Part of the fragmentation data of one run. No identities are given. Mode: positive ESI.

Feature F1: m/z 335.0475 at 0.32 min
277.0891 (100), 333.1295 (46), 255.0961 (13), 278.0931 (12), 230.1245 (11), 186.0988 (9), 256.1037 (8), 211.1069 (7), 197.0901 (6), 274.1144 (6), 212.1122 (5), 303.1173 (5), 300.0954 (4), 199.1072 (4), 243.0990 (3)

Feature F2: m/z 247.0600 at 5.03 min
228.2303 (100), 106.0871 (86), 88.0757 (49), 202.2185 (36), 217.0130 (27), 229.2357 (27), 70.0669 (26)

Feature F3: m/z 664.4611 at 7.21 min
622.0266 (100), 277.2164 (12), 623.0313 (8), 133.0856 (7), 647.4387 (5), 147.0785 (4), 233.1892 (4), 89.0600 (4), 184.0747 (4), 664.4629 (4), 177.1113 (4), 540.0009 (3)

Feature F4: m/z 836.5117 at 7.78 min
184.0732 (100), 836.5046 (21), 185.0758 (6)

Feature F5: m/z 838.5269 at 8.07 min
184.0729 (100), 838.5222 (29), 185.0774 (7)

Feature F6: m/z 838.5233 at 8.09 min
184.0738 (100), 838.5190 (24), 185.0783 (8), 577.5204 (5), 578.5286 (3)

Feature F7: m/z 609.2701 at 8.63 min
609.2707 (100), 591.2599 (27), 559.2361 (17), 592.2603 (16), 550.2504 (13), 531.2460 (9), 560.2330 (8), 532.2630 (6), 184.0736 (5), 549.2539 (5)

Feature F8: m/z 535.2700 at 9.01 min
535.2695 (100), 507.2621 (6), 435.2631 (4)

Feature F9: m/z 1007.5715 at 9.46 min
1007.5712 (100), 705.3474 (6), 706.3545 (2), 359.2576 (2), 360.2633 (2), 845.5215 (1), 707.3557 (1), 361.2696 (1), 285.2220 (1)

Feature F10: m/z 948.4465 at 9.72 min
305.9818 (100), 948.4400 (79), 306.9854 (19), 289.9852 (12), 648.2315 (11), 846.5079 (10), 649.2328 (9), 946.4666 (8), 663.4404 (8), 847.5160 (7), 307.9819 (7), 848.5048 (7), 787.4375 (6), 257.9652 (5), 930.4233 (5), 555.1708 (4), 664.4440 (4), 679.4252 (4), 646.2227 (4), 230.9122 (4), 146.9827 (4), 288.9774 (4)

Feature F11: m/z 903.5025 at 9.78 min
207.0052 (100), 243.0264 (58), 171.0051 (36), 109.0288 (23), 359.2585 (21), 98.9850 (20), 225.0159 (12), 208.0102 (8), 643.4701 (8), 360.2593 (6), 127.0401 (5), 244.0303 (5), 601.2783 (5), 201.1647 (4), 848.5226 (3)

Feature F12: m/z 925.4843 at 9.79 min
925.4839 (100), 265.0086 (34), 683.4665 (16), 684.4702 (12), 283.0194 (8), 623.2587 (6), 624.2667 (4), 207.0066 (3), 846.5128 (2), 845.5245 (2), 685.4713 (2), 266.0104 (2), 305.9810 (2), 171.0046 (2), 641.2808 (2), 246.9933 (2), 228.9866 (2), 267.0113 (1), 847.5131 (1), 381.2363 (1)

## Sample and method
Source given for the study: food metagenome
Mass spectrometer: maXis
Preparation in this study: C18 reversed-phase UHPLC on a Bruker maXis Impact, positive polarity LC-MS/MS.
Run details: method: maXis Impact C18 RP-UHPLC positive mode; material: seaweed, laver, roasted; setting: food
Data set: GFOP CMI workshop test data
